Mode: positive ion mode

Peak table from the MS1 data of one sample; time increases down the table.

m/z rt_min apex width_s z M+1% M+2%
143.955 0.07 2.0e1 8 - - -
112.957 0.08 1.3e1 5 - - -
118.942 0.10 1.6e1 5 - - -
114.965 0.13 1.5e1 5 - - -
107.951 0.18 1.2e1 7 - - -
145.935 0.23 2.9e1 12 - - -
114.077 0.23 1.1e1 5 - - -
156.968 0.23 1.0e1 5 - - -
112.956 0.24 1.4e1 4 - - -
182.964 0.27 1.0e1 4 - - -
130.964 0.31 4.0e1 2 - - -
143.957 0.31 2.0e1 3 - - -
142.963 0.33 1.7e1 4 - - -
114.969 0.35 1.2e1 5 - - -
303.888 0.35 1.0e1 3 - - -
130.967 0.36 3.9e1 5 - - -
118.943 0.36 1.8e1 9 - - -
135.945 0.36 1.4e1 4 - - -
186.959 0.37 2.6e1 4 - - -
117.934 0.38 2.8e1 19 - - -
143.962 0.41 2.1e1 6 - - -
195.912 0.41 9.6e0 5 - - -
135.949 0.43 1.6e1 5 - - -
130.964 0.46 4.3e1 5 - - -
143.956 0.48 2.3e1 6 - - -
112.955 0.48 1.3e1 7 - - -
118.936 0.50 9.1e0 5 - - -
117.935 0.51 3.0e1 14 - - -
107.948 0.53 1.1e1 6 - - -
112.954 0.57 1.2e1 4 - - -
118.943 0.58 1.3e1 3 - - -
186.955 0.58 2.9e1 4 - - -
128.952 0.59 4.0e1 13 - - -
130.967 0.62 4.2e1 10 - - -
113.962 0.62 3.6e1 5 - - -
143.963 0.62 2.5e1 4 - - -
149.949 0.63 1.1e1 4 - - -
114.073 0.63 1.1e1 5 - - -
151.954 0.66 1.0e1 5 - - -
100.024 0.69 4.8e1 4 - - -
129.034 0.70 6.7e1 3 - - -
255.942 0.70 6.6e1 4 - - -
411.923 0.70 5.4e1 2 - - -
441.875 0.70 4.5e1 4 - - -
115.989 0.70 3.9e1 3 - - -
105.005 0.70 3.6e1 4 - - -
116.988 0.70 3.4e1 4 - - -
297.945 0.70 3.3e1 3 - - -
130.019 0.70 3.0e1 4 - - -
481.852 0.70 2.6e1 3 - - -
222.904 0.70 2.4e1 4 - - -
156.011 0.70 2.2e1 4 - - -
228.973 0.70 1.8e1 3 - - -
871.822 0.70 1.4e1 3 - - -
841.801 0.70 1.3e1 3 - - -
524.902 0.71 6.8e1 3 - - -
444.835 0.71 5.9e1 4 - - -
215.914 0.71 5.3e1 3 - - -
612.883 0.71 5.0e1 2 - - -
256.938 0.71 4.3e1 4 - - -
497.910 0.71 4.0e1 3 - - -
298.940 0.71 3.9e1 3 - - -
702.786 0.71 2.8e1 3 - - -
149.951 0.71 2.3e1 4 - - -
110.309 0.71 1.7e1 3 - - -
713.805 0.71 1.5e1 3 - - -
113.013 0.71 1.4e1 3 - - -
537.886 0.71 1.2e1 2 - - -
141.962 0.72 5.0e1 3 - - -
110.265 0.72 3.9e1 3 - - -
117.946 0.72 3.8e1 3 - - -
445.831 0.72 3.3e1 3 - - -
152.036 0.72 3.0e1 4 - - -
370.872 0.72 9.1e0 4 - - -
512.780 0.77 6.8e1 3 - - -
1586.269 0.77 3.1e1 2 - - -
1081.492 0.78 5.3e1 3 - - -
1218.416 0.78 5.1e1 4 - - -
1268.427 0.78 5.1e1 2 - - -
1117.472 0.78 4.9e1 2 - - -
1199.440 0.78 4.6e1 2 - - -
210.886 0.78 4.5e1 3 - - -
1108.496 0.78 4.3e1 3 - - -
863.597 0.78 3.5e1 2 - - -
702.637 0.79 6.7e1 3 - - -
950.544 0.79 6.4e1 3 - - -
848.610 0.79 6.3e1 3 - - -
1022.522 0.79 5.1e1 3 - - -
1622.219 0.79 3.6e1 2 - - -
1245.421 0.79 3.2e1 3 - - -
1288.375 0.79 6.3e1 3 - - -
186.017 0.85 6.9e1 3 - - -
131.054 0.85 3.2e1 5 - - -
176.890 0.85 2.7e1 3 - - -
134.050 0.86 5.8e1 3 - - -
203.050 0.87 5.1e1 2 - - -
127.039 0.87 3.6e1 4 - - -
305.973 0.87 2.0e1 4 - - -
202.950 0.87 1.9e1 4 - - -
159.051 0.89 6.4e1 2 - - -
166.912 0.89 1.7e1 5 - - -
204.867 0.89 1.5e1 5 - - -
181.035 0.90 1.2e1 3 - - -
457.110 0.90 3.1e1 4 - - -
351.071 0.92 3.3e1 4 - - -
157.052 0.92 1.4e1 3 - - -
712.699 0.94 5.4e1 3 - - -
271.083 0.94 4.2e1 2 - - -
696.716 0.94 3.9e1 2 - - -
115.042 0.94 3.1e1 3 - - -
189.038 0.94 1.9e1 9 - - -
161.092 0.95 4.2e1 4 - - -
577.106 0.95 3.1e1 4 - - -
525.659 0.95 2.5e1 3 - - -
175.110 0.95 2.0e1 5 - - -
147.073 0.96 6.7e1 4 - - -
134.043 0.96 4.2e1 7 - - -
133.059 0.96 3.4e1 6 - - -
152.057 0.96 3.0e1 3 - - -
837.130 0.96 5.9e1 4 - - -
836.120 0.96 4.9e1 4 - - -
397.039 0.96 3.7e1 4 - - -
486.043 0.96 2.3e1 4 - - -
275.991 0.97 6.0e1 5 - - -
859.119 0.97 5.0e1 3 - - -
264.020 0.97 2.6e1 3 - - -
258.111 0.97 1.8e1 4 - - -
157.014 0.98 2.7e1 13 - - -
115.033 0.98 9.1e0 5 - - -
495.010 0.99 4.5e1 6 - - -
321.970 0.99 3.0e1 3 - - -
291.028 0.99 1.6e1 3 - - -
277.969 1.01 5.4e1 4 - - -
531.068 1.01 3.2e1 5 - - -
463.064 1.01 2.0e1 4 - - -
115.037 1.01 1.7e1 5 - - -
337.077 1.01 1.4e1 6 - - -
225.014 1.01 1.0e1 3 - - -
138.053 1.02 2.6e1 7 - - -
174.884 1.03 1.8e1 4 - - -
143.031 1.04 1.4e1 3 - - -
259.971 1.06 1.1e1 4 - - -
116.071 1.06 1.1e1 6 - - -
230.996 1.07 2.2e1 5 - - -
277.029 1.08 3.6e1 5 - - -
189.036 1.09 1.6e1 4 - - -
205.953 1.10 4.3e1 5 1 16 -
543.127 1.10 3.9e1 3 - - -
322.964 1.10 3.1e1 5 - - -
291.015 1.10 1.3e1 6 - - -
141.962 1.12 3.1e1 3 - - -
322.970 1.12 2.8e1 11 - - -
118.088 1.13 4.2e1 8 - - -
128.948 1.13 2.1e1 4 - - -
105.110 1.13 9.6e0 5 - - -
325.037 1.15 2.8e1 4 - - -
365.101 1.15 2.0e1 3 - - -
363.002 1.16 3.2e1 6 - - -
148.064 1.17 3.3e1 6 - - -
130.970 1.18 2.0e1 6 - - -
141.959 1.18 5.0e1 7 - - -
348.063 1.19 1.5e1 3 - - -
114.968 1.20 1.4e1 10 - - -
514.117 1.22 1.7e1 2 - - -
127.042 1.23 1.4e1 4 - - -
157.012 1.23 1.2e1 4 - - -
189.043 1.23 1.5e1 5 - - -
277.103 1.24 2.6e1 3 - - -
158.963 1.26 3.4e1 8 - - -
152.056 1.26 2.5e1 2 - - -
143.960 1.26 1.6e1 9 - - -
129.012 1.26 1.3e1 4 - - -
145.928 1.26 1.0e1 3 - - -
130.043 1.29 2.2e1 3 - - -
217.128 1.30 6.7e1 3 - - -
484.109 1.30 4.8e1 2 - - -
152.054 1.30 2.0e1 4 - - -
277.034 1.31 5.1e1 5 - - -
130.087 1.31 2.6e1 3 - - -
124.041 1.33 1.6e1 6 - - -
128.954 1.34 2.8e1 4 - - -
242.993 1.35 6.2e1 4 - - -
128.951 1.35 3.2e1 19 - - -
158.960 1.36 4.2e1 13 - - -
125.022 1.36 2.1e1 6 - - -
130.965 1.38 2.9e1 16 - - -
227.014 1.38 2.4e1 4 - - -
147.070 1.38 1.0e1 6 - - -
222.055 1.39 2.1e1 4 - - -
189.037 1.40 1.9e1 4 - - -
348.070 1.43 3.4e1 5 - - -
117.940 1.44 1.0e1 10 - - -
187.031 1.46 1.5e1 7 - - -
115.040 1.46 1.3e1 10 - - -
227.014 1.47 6.8e1 4 - - -
244.991 1.47 1.9e1 6 - - -
123.005 1.48 3.2e1 3 - - -
187.026 1.48 3.0e1 5 - - -
231.096 1.48 1.6e1 3 - - -
450.969 1.49 6.0e1 3 - - -
130.051 1.49 4.1e1 4 - - -
391.971 1.49 2.5e1 3 - - -
157.016 1.50 6.2e1 4 - - -
322.583 1.50 2.9e1 4 - - -
111.008 1.51 7.0e1 5 - - -
147.031 1.51 4.4e1 4 - - -
147.073 1.51 1.1e1 5 - - -
229.153 1.51 6.3e1 4 - - -
263.957 1.51 5.4e1 4 - - -
201.959 1.51 3.7e1 3 - - -
291.960 1.51 2.2e1 6 - - -
346.128 1.51 1.8e1 5 - - -
114.074 1.51 1.1e1 8 - - -
114.966 1.51 1.0e1 5 - - -
113.964 1.55 3.3e1 9 - - -
256.128 1.56 3.6e1 7 - - -
158.959 1.56 4.7e1 5 - - -
130.964 1.58 3.0e1 5 - - -
153.041 1.58 1.6e1 3 - - -
170.077 1.59 2.0e1 5 - - -
143.031 1.60 1.0e1 5 - - -
130.050 1.61 4.7e1 4 - - -
186.954 1.61 1.7e1 5 - - -
256.972 1.63 1.5e1 4 - - -
193.929 1.63 9.1e0 3 - - -
121.069 1.68 1.6e1 8 - - -
141.959 1.69 6.4e1 22 - - -
143.034 1.69 1.1e1 3 - - -
182.962 1.69 1.1e1 3 - - -
113.969 1.70 2.2e1 4 - - -
127.042 1.71 1.3e1 6 - - -
127.035 1.72 1.1e1 5 - - -
118.940 1.73 1.0e1 3 - - -
128.953 1.74 3.4e1 15 - - -
117.935 1.74 1.8e1 6 - - -
322.583 1.75 2.9e1 11 - - -
117.939 1.76 2.0e1 5 - - -
130.050 1.77 3.5e1 5 - - -
145.930 1.78 2.3e1 5 - - -
337.084 1.81 1.1e1 3 - - -
330.060 1.82 5.4e1 5 - - -
130.967 1.82 3.3e1 5 - - -
128.950 1.82 3.3e1 8 - - -
163.098 1.82 1.2e1 4 - - -
229.152 1.84 5.4e1 5 - - -
186.959 1.84 2.1e1 6 - - -
261.060 1.84 1.3e1 3 - - -
145.014 1.85 1.4e1 3 - - -
119.051 1.87 3.8e1 3 - - -
205.035 1.87 3.1e1 3 - - -
355.073 1.88 6.1e1 3 - - -
229.156 1.88 4.8e1 7 - - -
130.049 1.88 4.1e1 5 - - -
538.125 1.88 3.5e1 3 - - -
143.960 1.88 1.1e1 5 - - -
486.097 1.88 9.1e0 3 - - -
346.058 1.89 6.0e1 4 - - -
213.983 1.89 2.5e1 4 - - -
217.944 1.90 2.4e1 5 - - -
233.156 1.91 1.3e1 3 - - -
145.960 1.91 9.2e0 4 - - -
114.965 1.92 1.4e1 4 - - -
142.049 1.92 1.3e1 3 - - -
170.044 1.93 3.8e1 3 - - -
158.964 1.94 6.1e1 4 - - -
139.018 1.94 1.1e1 4 - - -
462.253 1.95 2.3e1 4 - - -
117.938 1.95 1.1e1 5 - - -
260.157 1.96 2.5e1 4 - - -
137.068 1.98 1.7e1 5 - - -
114.974 1.99 1.7e1 5 - - -
307.079 2.00 3.2e1 3 - - -
112.957 2.00 1.5e1 3 - - -
117.933 2.02 1.1e1 5 - - -
114.070 2.02 1.0e1 5 - - -
116.070 2.03 1.5e1 3 - - -
133.103 2.05 5.6e1 4 - - -
114.977 2.11 1.1e1 5 - - -
307.083 2.11 1.0e1 5 - - -
113.965 2.12 5.6e1 40 - - -
143.962 2.12 1.2e1 5 - - -
115.962 2.13 1.0e1 5 - - -
186.952 2.14 2.7e1 4 - - -
128.951 2.15 4.3e1 10 - - -
132.098 2.18 1.3e1 4 - - -
114.972 2.19 1.4e1 4 - - -
111.021 2.20 1.3e1 4 - - -
171.149 2.20 1.0e1 7 - - -
203.080 2.21 1.3e1 3 - - -
143.955 2.22 1.1e1 7 - - -
145.929 2.23 1.7e1 6 - - -
150.056 2.23 1.4e1 3 - - -
159.959 2.23 9.8e0 4 - - -
128.950 2.24 4.3e1 6 - - -
112.963 2.25 1.2e1 4 - - -
179.076 2.26 9.1e0 3 - - -
203.139 2.27 3.7e1 2 - - -
186.952 2.27 2.3e1 5 - - -
130.969 2.29 4.8e1 10 - - -
538.121 2.30 3.8e1 3 - - -
114.074 2.31 1.1e1 3 - - -
159.970 2.31 1.0e1 2 - - -
145.923 2.33 9.9e0 3 - - -
286.139 2.34 1.2e1 3 - - -
117.933 2.34 1.2e1 6 - - -
186.956 2.35 3.0e1 8 - - -
186.956 2.38 3.0e1 8 - - -
145.930 2.39 1.8e1 5 - - -
130.965 2.40 5.0e1 4 - - -
115.963 2.40 1.0e1 3 - - -
121.085 2.43 1.0e1 4 - - -
182.980 2.43 9.1e0 3 - - -
112.964 2.44 1.4e1 4 - - -
141.958 2.44 5.0e1 18 - - -
114.973 2.47 1.1e1 6 - - -
111.978 2.48 1.2e1 3 - - -
215.137 2.49 1.1e1 4 - - -
128.953 2.51 4.9e1 11 - - -
189.957 2.52 4.1e1 3 - - -
223.960 2.54 1.3e1 2 - - -
131.050 2.55 5.0e1 3 - - -
149.058 2.55 3.5e1 3 - - -
137.060 2.58 2.1e1 3 - - -
434.163 2.61 3.9e1 3 - - -
115.961 2.62 1.4e1 6 - - -
186.958 2.63 3.0e1 11 - - -
145.929 2.63 1.6e1 13 - - -
111.020 2.64 2.4e1 24 - - -
113.965 2.69 5.1e1 13 - - -
130.965 2.70 4.6e1 14 - - -
130.967 2.72 6.1e1 39 - - -
182.968 2.73 9.1e0 9 - - -
145.933 2.74 1.4e1 6 - - -
114.969 2.76 1.4e1 6 - - -
115.965 2.77 1.4e1 5 - - -
246.142 2.77 1.3e1 3 - - -
141.959 2.77 4.9e1 21 - - -
111.017 2.79 2.2e1 7 - - -
158.076 2.79 1.2e1 6 - - -
186.957 2.80 3.6e1 7 - - -
112.959 2.82 1.4e1 6 - - -
117.931 2.82 9.1e0 5 - - -
203.141 2.85 5.4e1 3 - - -
233.147 2.85 4.2e1 3 - - -
259.041 2.85 3.5e1 4 - - -
189.122 2.87 1.9e1 4 - - -
128.952 2.88 5.1e1 13 - - -
156.971 2.88 1.0e1 3 - - -
113.963 2.88 5.6e1 8 - - -
115.964 2.88 9.6e0 5 - - -
159.963 2.90 1.1e1 8 - - -
142.963 2.90 1.0e1 4 - - -
319.137 2.93 6.7e1 3 - - -
111.021 2.93 2.6e1 8 - - -
229.155 2.95 1.4e1 5 - - -
102.094 2.95 1.0e1 5 - - -
156.962 3.01 1.1e1 5 - - -
143.957 3.01 9.7e0 5 - - -
114.071 3.02 1.2e1 2 - - -
113.965 3.03 5.6e1 26 - - -
111.021 3.03 2.5e1 5 - - -
298.095 3.04 6.5e1 4 - - -
128.950 3.04 4.8e1 9 - - -
501.124 3.05 5.7e1 3 - - -
502.140 3.06 2.3e1 3 - - -
112.016 3.06 1.5e1 5 - - -
112.955 3.07 1.6e1 4 - - -
231.174 3.09 4.4e1 4 - - -
229.155 3.10 4.0e1 6 - - -
111.984 3.10 1.6e1 5 - - -
157.078 3.12 1.6e1 4 - - -
112.013 3.15 1.3e1 9 - - -
158.001 3.15 1.2e1 9 - - -
112.959 3.19 1.4e1 6 - - -
223.110 3.20 1.8e1 3 - - -
189.076 3.20 4.9e1 4 - - -
159.971 3.21 1.2e1 4 - - -
307.169 3.23 7.0e1 4 1 23 -
483.043 3.23 3.5e1 3 - - -
111.984 3.25 1.5e1 10 - - -
100.507 3.25 9.1e0 4 - - -
141.959 3.27 4.9e1 60 - - -
115.965 3.28 9.7e0 8 - - -
186.957 3.29 3.5e1 5 - - -
145.932 3.30 1.7e1 3 - - -
128.951 3.31 6.2e1 18 - - -
112.018 3.31 1.2e1 4 - - -
111.019 3.33 2.6e1 28 - - -
156.965 3.33 1.0e1 4 - - -
158.004 3.34 1.6e1 6 - - -
169.977 3.34 1.0e1 3 - - -
114.971 3.35 1.4e1 11 - - -
115.963 3.37 1.3e1 3 - - -
114.078 3.39 1.7e1 5 - - -
130.964 3.40 5.4e1 3 - - -
112.954 3.40 1.0e1 15 - - -
128.954 3.41 4.9e1 4 - - -
114.073 3.42 1.2e1 5 - - -
341.137 3.43 1.6e1 4 - - -
395.134 3.43 9.1e0 3 - - -
